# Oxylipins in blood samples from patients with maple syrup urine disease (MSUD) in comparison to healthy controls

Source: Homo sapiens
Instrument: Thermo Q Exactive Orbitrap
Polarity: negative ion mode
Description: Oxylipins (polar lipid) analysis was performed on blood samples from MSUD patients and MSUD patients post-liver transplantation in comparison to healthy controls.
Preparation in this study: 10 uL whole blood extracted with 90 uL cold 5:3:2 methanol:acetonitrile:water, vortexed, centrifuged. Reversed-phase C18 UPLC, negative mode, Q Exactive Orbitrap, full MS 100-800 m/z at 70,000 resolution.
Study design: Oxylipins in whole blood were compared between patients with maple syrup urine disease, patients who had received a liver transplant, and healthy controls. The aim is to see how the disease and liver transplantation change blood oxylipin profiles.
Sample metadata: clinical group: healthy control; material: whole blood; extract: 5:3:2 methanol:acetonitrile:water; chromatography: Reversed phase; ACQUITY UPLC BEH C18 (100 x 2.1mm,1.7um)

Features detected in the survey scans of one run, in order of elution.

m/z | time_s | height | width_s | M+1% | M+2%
470.206 | 305 | 7.5e4 | 6 | 62 | -
509.385 | 305 | 7.0e4 | 4 | - | -
690.436 | 305 | 6.7e4 | 7 | - | -
740.473 | 305 | 6.1e4 | 4 | - | -
494.324 | 305 | 5.9e4 | 4 | - | -
544.319 | 305 | 5.3e4 | 4 | - | -
564.346 | 306 | 4.5e5 | 3 | 42 | -
648.389 | 306 | 2.9e5 | 3 | 38 | -
257.212 | 306 | 2.2e5 | 3 | 16 | -
592.325 | 306 | 2.0e5 | 3 | 33 | -
464.314 | 306 | 1.9e5 | 3 | 33 | -
477.214 | 306 | 1.8e5 | 7 | 37 | -
295.228 | 306 | 1.6e5 | 3 | 21 | -
514.307 | 306 | 1.0e5 | 3 | - | -
636.388 | 306 | 7.9e4 | 12 | - | -
646.335 | 306 | 6.4e4 | 4 | - | -
748.402 | 306 | 6.3e4 | 4 | - | -
596.357 | 306 | 7.7e4 | 4 | - | -
362.237 | 306 | 5.6e4 | 3 | - | -
638.404 | 306 | 5.4e4 | 5 | - | -
294.216 | 306 | 5.3e4 | 4 | - | -
789.339 | 306 | 2.5e5 | 3 | 38 | -
671.268 | 307 | 5.1e5 | 3 | 37 | 34
519.406 | 307 | 9.1e4 | 4 | 40 | -
795.274 | 307 | 8.6e4 | 3 | - | -
733.262 | 307 | 8.5e4 | 3 | - | -
636.317 | 307 | 8.2e4 | 3 | - | -
753.227 | 307 | 6.8e4 | 3 | - | -
644.357 | 307 | 6.2e4 | 4 | - | -
632.357 | 307 | 5.4e4 | 10 | - | -
158.977 | 307 | 3.4e5 | 25 | - | -
255.197 | 307 | 2.9e5 | 4 | 16 | -
293.212 | 307 | 2.8e5 | 4 | - | -
431.317 | 307 | 1.8e5 | 3 | 28 | -
173.030 | 307 | 8.7e4 | 30 | - | -
242.943 | 307 | 6.3e4 | 13 | - | -
544.266 | 308 | 2.4e5 | 3 | - | -
213.186 | 308 | 2.0e5 | 3 | 12 | -
512.235 | 308 | 1.3e5 | 4 | 46 | -
538.287 | 308 | 1.3e5 | 5 | 58 | -
406.273 | 308 | 8.0e4 | 3 | - | -
180.972 | 308 | 6.9e4 | 25 | - | -
435.312 | 308 | 5.3e4 | 6 | - | -
477.323 | 308 | 3.0e5 | 3 | - | -
496.305 | 308 | 1.7e5 | 3 | 26 | -
602.347 | 308 | 8.4e4 | 8 | 45 | -
594.340 | 308 | 4.4e5 | 3 | 27 | -
662.328 | 308 | 8.1e4 | 3 | - | -
466.330 | 309 | 4.2e5 | 3 | 26 | -
516.323 | 309 | 2.3e5 | 3 | 26 | 30
561.251 | 309 | 1.4e5 | 3 | - | -
525.278 | 309 | 1.1e5 | 6 | 67 | -
624.387 | 309 | 5.9e4 | 7 | - | -
509.289 | 309 | 5.3e4 | 4 | - | -
506.289 | 309 | 1.5e5 | 4 | 29 | -
183.012 | 309 | 6.9e4 | 7 | - | -
485.385 | 309 | 6.7e4 | 3 | - | -
426.230 | 309 | 1.9e5 | 3 | 23 | -
483.273 | 309 | 1.8e5 | 3 | 31 | -
407.188 | 309 | 1.2e5 | 5 | - | -
108.995 | 309 | 6.7e4 | 12 | - | -
251.202 | 309 | 6.3e4 | 3 | - | -
466.294 | 310 | 4.7e5 | 5 | 26 | -
706.432 | 310 | 1.6e5 | 3 | 36 | -
328.232 | 310 | 1.3e5 | 6 | 26 | -
697.358 | 310 | 1.3e5 | 3 | 37 | -
544.318 | 310 | 8.9e4 | 3 | 34 | 60
552.332 | 310 | 8.9e4 | 3 | - | -
534.320 | 310 | 3.6e5 | 5 | 29 | -
604.363 | 310 | 3.3e5 | 7 | 34 | -
622.335 | 310 | 2.3e5 | 3 | 32 | -
523.268 | 310 | 1.4e5 | 3 | 23 | -
703.504 | 310 | 1.4e5 | 3 | 41 | -
494.325 | 310 | 1.1e5 | 3 | 31 | -
550.352 | 311 | 2.1e5 | 3 | 32 | -
520.304 | 311 | 9.7e4 | 4 | - | -
355.286 | 311 | 8.1e4 | 3 | - | -
537.280 | 311 | 5.6e4 | 5 | - | -
596.358 | 311 | 5.3e4 | 3 | - | -
504.310 | 311 | 3.8e5 | 3 | 29 | -
437.327 | 311 | 1.5e5 | 3 | - | -
578.311 | 311 | 8.2e4 | 5 | - | -
535.401 | 311 | 7.4e4 | 8 | 37 | -
307.195 | 312 | 2.0e5 | 4 | 17 | -
708.446 | 312 | 1.2e5 | 3 | 40 | -
342.265 | 312 | 1.1e5 | 3 | - | -
684.403 | 312 | 9.5e4 | 4 | - | -
572.259 | 312 | 2.3e5 | 3 | 25 | -
754.488 | 312 | 1.5e5 | 4 | 40 | -
762.418 | 312 | 1.4e5 | 4 | 29 | -
712.442 | 312 | 1.2e5 | 4 | 39 | -
566.242 | 312 | 8.3e4 | 3 | - | -
550.264 | 312 | 8.2e4 | 3 | 40 | -
109.071 | 312 | 7.4e4 | 3 | - | -
776.495 | 312 | 7.2e4 | 3 | - | -
534.260 | 312 | 6.9e4 | 3 | - | -
540.295 | 312 | 8.1e4 | 3 | - | -
620.321 | 313 | 1.9e5 | 4 | 32 | -
489.359 | 313 | 1.2e5 | 10 | - | -
536.209 | 313 | 9.4e4 | 3 | 28 | -
